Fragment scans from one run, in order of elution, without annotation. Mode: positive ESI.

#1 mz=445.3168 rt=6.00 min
187.1171/70;244.1744/73;252.9823/76;257.1370/93;285.0541/118;309.9013/95;317.1770/51;317.2726/81;361.1318/90;367.1363/135;383.1332/101;383.9590/107;401.0629/101;427.3375/112;435.4754/135;436.0026/73;443.1581/45;445.3149/999

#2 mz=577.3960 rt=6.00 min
87.0471/122;133.1680/97;162.1083/150;189.1577/119;293.1700/119;328.0723/112;358.8342/94;435.0356/114;462.1521/109;471.0580/99;478.3943/84;487.2394/142;493.3299/92;511.6618/107;523.2755/92;538.1753/97;553.7382/99;577.3951/999

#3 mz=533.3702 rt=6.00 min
114.0572/107;181.0726/114;195.1011/87;226.9489/85;245.0423/117;262.9290/103;266.1476/91;269.2100/78;273.1956/137;335.2110/94;399.1729/162;401.1734/119;411.1684/114;454.5432/101;472.7948/110;476.0742/80;531.3818/89;533.3657/999

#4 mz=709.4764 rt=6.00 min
214.1345/149;227.8967/178;277.1878/105;320.9890/100;321.8269/110;365.1260/110;393.2745/100;399.1796/185;401.1705/134;408.9036/136;517.2420/144;575.8912/110;605.2658/107;690.4012/97;690.8665/97;691.4573/119;699.9767/141;709.4706/999

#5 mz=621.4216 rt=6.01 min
85.0289/103;147.0993/81;147.1186/90;200.9814/88;259.1437/107;264.1850/96;283.1165/88;351.2978/88;356.1605/137;400.1832/68;447.1319/79;447.2118/79;478.5379/68;564.2476/107;587.0801/77;588.6425/107;608.6124/109;621.4157/999

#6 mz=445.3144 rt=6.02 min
95.0871/107;119.0972/119;334.9389/73;344.8572/35;365.1356/125;384.1628/75;389.3413/81;402.3197/148;402.6589/134;427.2688/55;435.7506/189;437.2091/78;442.2932/102;443.3269/78;445.3157/999

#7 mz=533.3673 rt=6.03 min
217.0232/72;244.0602/107;248.0910/123;259.1605/114;292.9019/134;317.2487/78;329.2054/72;349.0806/98;353.2698/85;357.2321/94;374.0520/74;399.1765/183;400.1883/83;405.0170/101;439.1533/78;531.3286/94;531.3790/63;533.3681/999

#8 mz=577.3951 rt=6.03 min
90.9763/86;139.0360/131;240.9197/109;250.1881/117;324.2264/111;367.1411/142;402.1682/139;460.8460/109;464.1009/111;483.8225/86;498.8065/111;516.9993/145;542.8563/170;547.2534/114;562.7857/156;573.5899/145;575.3394/92;577.3951/999

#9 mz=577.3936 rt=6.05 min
163.0749/225;177.1312/208;211.1364/181;250.1251/150;286.9991/172;325.9763/168;331.2075/225;341.2912/181;399.1624/234;416.8498/168;431.6666/168;438.3326/159;459.0417/168;507.8105/225;539.2477/230;542.8469/199;575.3485/159;577.3950/999

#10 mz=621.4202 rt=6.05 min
117.0871/269;205.1367/263;219.1585/269;269.2234/295;277.1419/282;278.2160/263;337.3127/327;365.1887/250;366.1395/301;493.1678/359;502.8077/269;535.4304/282;551.2806/288;558.7917/301;592.0799/384;612.9149/275;619.5455/250;621.4159/999

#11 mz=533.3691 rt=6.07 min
111.0820/404;142.9418/301;151.0259/365;180.0893/420;244.1685/420;317.1136/349;349.1841/428;352.9217/349;354.2680/357;399.1765/491;420.2060/365;422.2306/293;433.2003/341;435.7001/396;451.1114/325;489.1649/404;514.8301/365;533.3700/999

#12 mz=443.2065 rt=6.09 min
142.9373/86;142.9560/140;154.0990/104;162.1110/109;177.1141/115;235.1445/126;271.9416/95;287.1738/89;299.1773/89;333.1459/230;362.2183/113;363.2486/97;363.3092/124;381.1664/115;387.2518/109;399.1760/97;401.1789/91;443.2057/999

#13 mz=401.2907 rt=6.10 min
89.0609/170;99.9455/159;151.0935/363;160.0059/166;166.0854/170;222.9193/196;263.9074/174;264.2500/159;283.2651/999;283.2928/307;293.0989/170;319.2840/396;320.2774/148;321.2745/163;324.8744/166;377.1310/185;399.1763/755;401.2873/426

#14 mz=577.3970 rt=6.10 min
200.9534/92;203.0650/96;205.1393/99;212.8997/126;288.9223/94;289.1759/89;309.1248/94;324.3118/104;333.1281/96;351.3056/96;359.1851/92;399.1744/96;443.1974/104;485.7485/94;498.2860/106;532.3643/106;544.3206/126;577.3936/999

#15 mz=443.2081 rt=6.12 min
223.0647/84;271.1974/84;278.9955/94;328.9340/116;331.0620/86;332.1014/90;333.1536/110;363.2463/106;363.3100/137;364.3181/92;412.2406/84;424.3662/114;426.3392/98;428.0986/86;431.6780/92;433.3863/112;440.1865/86;443.2050/999

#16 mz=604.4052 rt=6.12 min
200.9533/99;227.9088/103;265.7520/166;293.1293/110;294.2389/197;297.2381/130;314.8754/112;333.1472/999;333.1980/128;334.1541/204;337.1037/110;339.2213/96;399.1800/121;493.0784/94;556.9161/103;582.1033/103;590.5164/94;601.8068/99

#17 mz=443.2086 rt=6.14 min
113.1330/538;124.9937/679;130.0128/615;133.0831/538;140.9536/692;142.9392/538;195.0595/576;195.1234/871;196.1276/794;363.3112/999;365.3171/538;374.2665/576;378.3290/563;400.1595/602;419.1829/576;437.1248/615;441.2469/756;441.3180/563

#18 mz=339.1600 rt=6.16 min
93.0711/188;95.0850/138;97.1049/213;116.1120/201;142.9332/255;147.0924/163;224.2429/113;251.1703/188;258.2006/171;298.2323/213;299.1709/163;300.1588/159;300.2242/155;301.1796/226;317.1740/155;337.1053/163;337.2247/163;339.1617/999

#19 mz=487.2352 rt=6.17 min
97.1029/146;111.0842/131;137.1335/116;240.0004/141;240.9936/116;357.1378/109;365.1456/106;380.1190/106;383.1807/126;401.1838/131;407.3372/111;408.3295/116;421.1674/109;439.2613/109;442.1927/134;445.1986/131;477.2258/134;487.2295/999

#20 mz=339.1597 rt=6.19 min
136.1222/29;142.9354/135;208.0839/79;221.2211/80;282.2776/75;296.3426/77;298.2081/114;299.1602/112;313.2298/73;316.1546/96;319.8538/59;321.1356/31;322.3249/92;330.0896/84;336.0751/57;337.1117/63;339.1570/999

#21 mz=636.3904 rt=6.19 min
142.9299/45;144.0807/46;206.2318/41;255.0209/34;298.1703/38;339.1584/196;340.1586/34;359.6566/37;365.1369/999;366.1375/229;367.2740/34;402.0439/35;438.2945/42;483.7825/35;518.7456/35;577.1575/41;615.0826/52;616.0991/39

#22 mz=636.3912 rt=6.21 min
216.9933/41;237.9461/41;238.1732/44;243.0950/48;292.9793/42;299.1975/41;330.2067/58;339.1566/122;339.2394/76;365.1346/999;365.1847/114;366.1379/260;367.1440/42;481.2303/43;482.2606/42;505.7763/45;617.6146/41;634.3788/46

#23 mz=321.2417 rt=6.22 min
151.0892/248;151.1137/310;189.0510/186;217.0548/407;223.1269/354;226.9518/256;247.0451/371;302.2119/327;304.1824/354;311.6929/477;312.1847/230;315.7299/336;318.0808/150;321.2440/999

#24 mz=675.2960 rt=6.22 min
283.1466/97;313.2117/114;339.1587/91;340.1559/89;365.1352/999;365.1862/106;366.1338/425;367.1413/224;376.9915/99;435.1724/108;458.1427/95;553.2654/131;583.0246/108;635.3409/91;637.8500/91;640.8221/110;666.3148/154;673.4418/95

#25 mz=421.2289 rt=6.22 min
146.9725/202;184.1526/222;191.1790/278;252.2236/207;262.1781/252;276.7310/272;308.2159/363;321.1422/262;331.2138/257;337.2057/257;340.1642/247;341.2646/999;342.2663/293;373.1820/237;375.3329/232;392.1748/272;401.2621/222;421.2326/762

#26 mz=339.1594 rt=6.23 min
114.0974/144;125.0913/87;128.1056/182;142.9390/188;159.1086/96;224.9187/144;225.1037/114;228.2057/168;247.2386/150;259.2618/90;279.1644/126;296.3041/75;298.1969/153;298.3000/39;318.1797/182;337.1067/123;337.2302/227;339.1576/999

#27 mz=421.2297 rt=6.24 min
90.9778/275;142.9390/196;146.9834/196;151.1502/214;203.0390/170;245.0762/157;293.1833/157;308.2241/218;321.1407/218;321.2355/218;325.2931/288;339.1669/244;340.6949/275;341.2650/999;342.2815/323;350.3511/175;419.1414/166;421.2299/907

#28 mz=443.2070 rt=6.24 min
142.9356/125;166.0850/107;168.0773/98;193.0616/93;219.1693/116;250.1398/98;329.0127/123;333.1435/102;337.2090/91;363.3127/143;369.1697/96;376.3348/86;381.1615/100;383.1677/91;426.3081/102;431.7350/96;441.3799/105;443.2090/999

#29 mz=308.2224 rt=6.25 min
135.0404/673;161.0943/999;215.0318/999;249.1125/716;275.8780/912;289.1282/999;306.2184/500

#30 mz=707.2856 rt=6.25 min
158.8204/45;162.9500/37;205.1589/34;243.0974/63;244.1091/37;267.1543/47;299.8102/46;330.2119/36;341.2652/108;365.1341/999;366.1399/222;367.1393/90;367.1895/45;368.3490/36;383.1798/44;438.8560/44;472.9590/36;575.2803/40

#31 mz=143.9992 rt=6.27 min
86.9228/328;103.9576/401;115.9597/311;121.9176/401;121.9672/999;122.0214/434;125.9828/115;131.9586/303

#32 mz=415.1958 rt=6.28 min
95.0869/370;154.9330/324;163.0111/318;172.9419/272;174.9354/234;190.9512/279;271.2564/246;277.1085/298;289.1995/260;345.8655/279;350.6683/357;351.1546/636;369.1626/999;370.1696/655;371.1909/480;387.1655/279;392.1754/285;393.2550/234

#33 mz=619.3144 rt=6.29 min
133.1015/97;144.0734/99;188.1007/113;242.9113/115;265.0976/106;277.1449/86;306.9430/117;335.2222/106;339.1542/88;342.1860/115;365.1546/92;402.2550/79;419.1911/90;500.3393/106;555.2934/88;580.2861/90;586.8251/86;619.3102/999

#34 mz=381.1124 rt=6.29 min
80.9472/163;107.9702/163;142.9345/118;193.1244/205;229.2921/139;280.1961/90;322.3054/177;339.1566/999;339.1957/149;340.1597/378;341.1583/94;357.1674/128;363.1915/97;372.2263/139;378.3562/135;379.2380/139;379.3008/125;379.3388/149

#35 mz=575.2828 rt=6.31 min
89.0608/248;107.9681/254;181.0191/231;216.1269/231;257.1465/300;281.0921/237;315.2389/254;323.6920/294;327.1902/266;340.1632/260;405.2119/225;455.3406/294;483.1870/312;495.4083/237;528.3696/260;532.3158/300;552.0405/243;575.2881/999

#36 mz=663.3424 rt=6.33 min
87.0434/96;200.2041/104;215.1370/117;247.1672/94;264.1270/115;309.1876/92;339.1649/136;360.3392/96;365.1298/270;371.1564/92;421.2336/104;450.1948/109;484.2546/102;544.4022/126;549.3338/102;575.2916/102;639.8310/94;663.3387/999

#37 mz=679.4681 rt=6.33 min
165.1434/363;248.8617/396;276.7609/355;284.3327/314;336.1878/421;339.1509/578;365.1322/999;365.8686/446;366.1523/801;366.9345/413;373.1746/520;402.1672/355;407.1402/413;489.2172/429;519.9824/388;596.5732/371;645.1142/338;649.2479/347

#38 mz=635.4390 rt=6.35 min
283.0933/268;288.9087/131;300.1481/191;308.8625/158;333.1861/144;339.1537/181;341.1730/134;341.2575/124;356.9720/198;365.1328/141;375.3178/141;439.1941/134;440.8670/151;477.2687/151;497.5314/154;549.0590/144;570.5917/134;635.4312/999

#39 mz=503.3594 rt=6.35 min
82.0262/87;204.8971/78;292.9217/128;307.7799/116;335.0438/122;339.1665/134;346.9687/168;365.1424/73;375.2369/96;415.3073/110;433.1918/99;434.7497/81;434.8534/110;435.2931/102;490.2341/102;497.1632/134;501.8127/113;503.3536/999

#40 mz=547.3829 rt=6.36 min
99.9316/75;142.9488/101;156.9887/79;199.1250/97;339.1591/85;340.1488/85;365.1500/91;366.1388/113;377.7569/103;378.6620/101;435.7455/105;461.1781/79;483.1043/97;488.2413/109;495.2626/75;524.2727/87;545.8666/72;547.3784/999

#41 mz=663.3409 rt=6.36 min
107.0855/685;158.9635/700;209.0488/771;341.1436/656;353.1569/628;365.1408/785;400.1516/571;423.1340/528;456.3261/600;476.1961/557;483.8478/871;495.1830/528;543.3895/828;544.4132/999;565.4109/585;645.4478/671;659.8675/628;661.4670/557

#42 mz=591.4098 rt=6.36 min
177.1123/103;275.1586/114;283.2171/94;301.1413/155;317.1808/92;327.8492/79;365.1378/90;385.1723/82;431.2526/114;499.9610/103;537.0366/77;539.1497/82;541.0956/84;549.3527/79;550.0754/82;565.5244/120;576.0873/144;591.4100/999

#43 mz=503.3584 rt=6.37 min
140.9608/157;224.9581/134;243.1379/167;245.1143/167;325.7964/147;361.9005/137;361.9573/137;368.7124/150;380.3864/224;385.1882/160;395.2615/174;407.3373/147;417.0727/167;444.2564/170;465.3651/134;500.2505/134;501.3119/137;503.3530/999

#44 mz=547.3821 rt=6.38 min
188.1008/205;194.0971/185;294.2476/177;294.8825/165;316.8588/197;332.2178/148;343.2336/180;384.1818/189;430.2829/148;439.1486/265;440.4583/144;450.2333/189;505.8264/225;509.9051/273;513.3150/144;544.6364/189;545.3961/189;547.3854/999

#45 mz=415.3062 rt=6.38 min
95.0811/190;136.9169/199;159.1217/307;192.8715/195;232.9205/169;235.1690/195;283.1939/173;284.2358/186;287.7742/208;301.1392/195;302.1451/164;303.1501/212;357.2391/164;369.1609/320;375.7498/234;387.1658/320;395.1785/169;415.3005/999

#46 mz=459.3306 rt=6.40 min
173.0804/115;226.1825/112;250.9964/132;279.2312/112;291.3170/98;328.8364/120;329.2368/132;331.2536/117;349.1390/112;355.2003/105;365.1459/98;369.1708/112;371.1523/98;391.8558/100;457.2269/132;457.2609/100;457.3120/83;459.3253/999

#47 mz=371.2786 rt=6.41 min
106.9517/181;173.1380/241;214.1822/251;232.9322/221;240.9344/226;263.2354/221;271.1940/231;303.1911/171;325.3222/166;326.3418/186;329.2440/216;352.9847/296;369.1244/211;369.2275/261;369.2543/176;369.2925/166;369.3933/231;371.2759/999

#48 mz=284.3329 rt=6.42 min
155.0159/999;155.1274/908;245.1197/840;247.2448/886;267.2255/636

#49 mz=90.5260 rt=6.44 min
79.0170/999;88.0231/840;88.5223/376

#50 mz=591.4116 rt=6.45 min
85.0986/122;215.0348/129;227.1976/159;251.1320/139;264.9258/146;278.1754/169;315.1613/165;320.1095/139;335.1200/129;389.1911/126;437.8693/126;495.4016/139;569.3585/149;569.6941/182;575.0086/136;587.4127/139;589.3376/159;591.4075/999

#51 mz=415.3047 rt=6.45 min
88.8938/258;111.0379/141;151.0966/153;182.1608/193;209.1119/121;226.2214/165;226.9579/133;250.8547/177;256.8947/177;301.1367/330;333.2910/145;348.8307/165;371.1486/109;387.2553/161;413.2102/137;413.3315/205;413.7076/153;415.3040/999

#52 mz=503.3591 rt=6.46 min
177.1188/130;201.1281/128;221.1381/112;222.1566/123;246.1582/137;271.1614/132;350.9737/116;372.8788/119;427.3253/132;438.8480/128;463.2860/123;466.5151/130;481.2880/249;481.9508/121;482.2914/146;491.7984/139;501.3035/114;503.3560/999

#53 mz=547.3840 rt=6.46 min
89.0571/175;155.1029/168;235.1291/192;255.1000/188;271.1483/137;277.0952/137;298.6819/181;321.2778/171;386.8406/144;403.2568/161;423.3466/157;502.8155/147;525.3295/175;527.4103/175;531.8226/233;532.2951/154;545.4009/147;547.3873/999

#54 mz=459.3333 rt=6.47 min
142.9345/149;177.1070/126;220.9370/123;232.9020/129;236.1305/166;311.3491/179;325.8104/176;400.2589/143;402.8974/166;408.8716/129;418.8694/129;419.1812/129;421.2989/156;430.9758/123;437.2621/156;457.2131/282;457.3122/193;459.3284/999

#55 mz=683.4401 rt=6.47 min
117.0869/141;230.1149/134;288.1350/141;308.9708/134;315.1967/151;336.1258/151;400.2271/134;411.8450/158;439.2148/134;496.3253/151;515.2584/141;521.9753/190;597.3373/289;605.4211/341;624.9020/204;635.2461/151;643.3675/155;683.4299/999

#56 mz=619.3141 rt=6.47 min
151.1040/350;157.0833/293;231.2144/248;261.0330/325;264.1399/248;277.1846/242;283.1668/267;288.7227/318;319.1389/286;338.3867/248;338.7379/350;341.2794/267;358.8306/248;475.1548/261;499.3672/623;551.7698/255;599.0679/331;619.3068/999

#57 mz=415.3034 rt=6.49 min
115.9661/214;151.0990/185;244.2085/127;271.2562/134;287.1464/116;289.2195/225;296.2051/142;301.1392/138;308.3066/105;311.2932/211;312.3135/200;339.0159/134;339.1551/164;361.2644/109;367.2238/142;407.2000/145;413.2013/142;415.2994/999

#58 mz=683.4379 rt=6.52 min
258.1326/96;260.1272/85;271.1479/105;292.8054/101;357.2080/127;368.1044/85;435.2922/92;437.1781/103;459.7944/101;463.2381/96;550.2236/107;578.8439/110;597.3254/101;661.4560/127;673.2473/94;680.0609/92;680.4684/107;683.4306/999

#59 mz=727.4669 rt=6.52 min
171.0895/206;185.9217/264;191.1100/260;287.1428/382;300.2474/235;316.2315/250;359.1805/245;413.2177/230;437.8313/235;439.3474/284;571.3319/215;585.8607/225;641.3541/215;649.4647/313;662.7354/240;666.4064/211;705.0702/235;727.4634/999

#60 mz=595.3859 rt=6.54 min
172.0640/88;192.8353/57;250.1738/67;271.1383/65;279.2013/65;298.8329/63;318.2581/76;329.1682/77;333.1712/70;347.8802/61;458.2097/60;497.2514/80;510.2715/70;542.7294/65;569.6746/74;592.4073/61;593.3132/70;595.3808/999

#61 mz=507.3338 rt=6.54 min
91.0633/75;141.9517/81;149.0742/93;163.0770/100;174.9378/82;226.1226/67;235.1259/84;295.2885/72;355.2452/72;381.1930/97;391.1946/98;417.7383/107;419.2192/70;421.2239/100;424.8946/81;438.1938/74;505.0475/125;507.3275/999

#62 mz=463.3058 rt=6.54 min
189.1221/82;222.1209/82;244.1402/66;245.9927/86;250.1653/62;265.8978/92;293.1734/73;330.1252/66;333.1422/70;375.3174/101;377.2116/70;396.1866/84;415.1786/95;416.1855/79;417.2588/71;433.2038/95;451.3473/73;463.3021/999

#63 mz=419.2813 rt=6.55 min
127.0387/853;132.1006/817;175.9125/999;213.1084/763;253.1869/926;271.1972/726;288.2023/817;307.9401/799;315.2214/799;329.1718/835;380.7388/763;395.1959/817;395.2355/908;396.0995/744;397.1808/872;414.2133/799;417.2506/999;417.3847/908

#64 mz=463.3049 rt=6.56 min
175.1116/66;180.0945/75;186.0875/74;215.0903/109;217.1047/74;219.0961/70;226.9519/79;232.1286/85;328.7103/70;337.2314/64;377.1887/75;378.0080/61;378.1782/79;396.1908/88;435.1726/64;439.8443/90;444.6710/114;463.3002/999

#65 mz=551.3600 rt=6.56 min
89.0589/104;192.0794/118;199.0953/104;201.1027/92;221.1469/77;269.2064/85;314.8436/74;325.1932/95;326.2413/88;407.2284/81;422.3364/77;425.7644/77;511.1537/79;512.3370/92;528.3058/97;528.5070/81;549.5808/92;551.3543/999

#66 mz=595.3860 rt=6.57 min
185.1743/56;186.0821/60;235.1169/69;235.9532/53;293.2076/52;323.2558/73;325.2542/59;330.1723/56;331.1560/63;346.3094/79;372.8711/50;383.1886/67;433.2413/52;442.2293/76;509.4106/53;573.6789/76;587.5960/74;595.3782/999

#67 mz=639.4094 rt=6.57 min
144.0781/116;226.9519/109;227.1228/100;256.2066/112;271.1548/121;287.1601/98;288.9241/100;319.1638/105;361.7033/123;376.8527/109;431.7317/123;475.2892/102;505.3607/125;553.3004/172;598.9705/100;616.9725/107;636.3744/130;639.4098/999

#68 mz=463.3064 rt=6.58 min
188.1224/81;196.0775/65;215.0582/66;215.0815/54;215.1077/75;253.1722/56;278.1754/63;298.2111/53;300.1582/59;315.2283/72;342.2242/71;385.2188/56;397.1856/62;407.2484/74;416.4305/71;423.1624/54;433.1988/182;463.3012/999

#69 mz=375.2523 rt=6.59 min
79.9606/275;161.0692/356;192.9955/206;222.9191/206;267.1805/262;278.8658/194;287.0387/250;290.2013/206;301.0893/225;303.1739/275;324.9708/231;335.1710/181;353.1230/281;357.2837/293;362.1952/312;371.2061/325;373.3474/194;375.2467/999

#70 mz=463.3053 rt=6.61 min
89.0683/76;142.9392/81;154.0569/81;194.1106/66;215.0785/78;222.1447/89;252.8684/67;253.1911/86;276.1126/101;319.2062/64;383.1682/78;399.1692/83;416.1383/69;423.1132/78;425.1981/69;433.2052/69;439.2729/70;463.3003/999

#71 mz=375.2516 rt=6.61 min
160.8370/187;209.0486/281;220.9487/225;227.8996/200;241.1351/275;244.9987/150;263.1612/200;276.2713/144;287.2139/287;313.2046/175;315.2141/225;333.1713/119;342.7836/269;353.7661/62;373.1936/312;375.2527/999

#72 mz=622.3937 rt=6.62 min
89.0551/209;117.0911/183;127.0343/175;158.9659/209;215.0552/205;221.1468/270;299.2664/257;301.1893/175;317.1663/192;322.8910/201;458.8316/249;491.3308/209;565.0773/188;578.3566/275;597.6713/201;619.9194/201;620.4364/188;622.3908/999

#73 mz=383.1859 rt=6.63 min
109.1035/67;142.9439/60;144.9387/58;147.1126/100;149.1252/67;169.1208/61;198.1856/60;207.0090/58;294.7829/65;295.0971/100;303.1599/69;325.3257/71;338.3385/85;339.3419/72;342.7946/69;347.2090/78;367.2161/65;383.1846/999

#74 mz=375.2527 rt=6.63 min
228.1008/391;233.0657/147;263.1256/272;265.1264/259;272.8669/147;286.7219/398;288.9218/168;315.2069/280;337.2020/203;358.1750/307;361.2039/307;373.2357/230;375.2476/999

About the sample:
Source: Homo sapiens
Instrument: maXis
Material: hand skin swab
Clinical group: healthy
Method: C18 reverse phase, ESI positive, maXis
Extract: ethanol-water (1:1)
Title: Trace detection of skin molecules on objects Volunteers 1-11 MS/MS Data
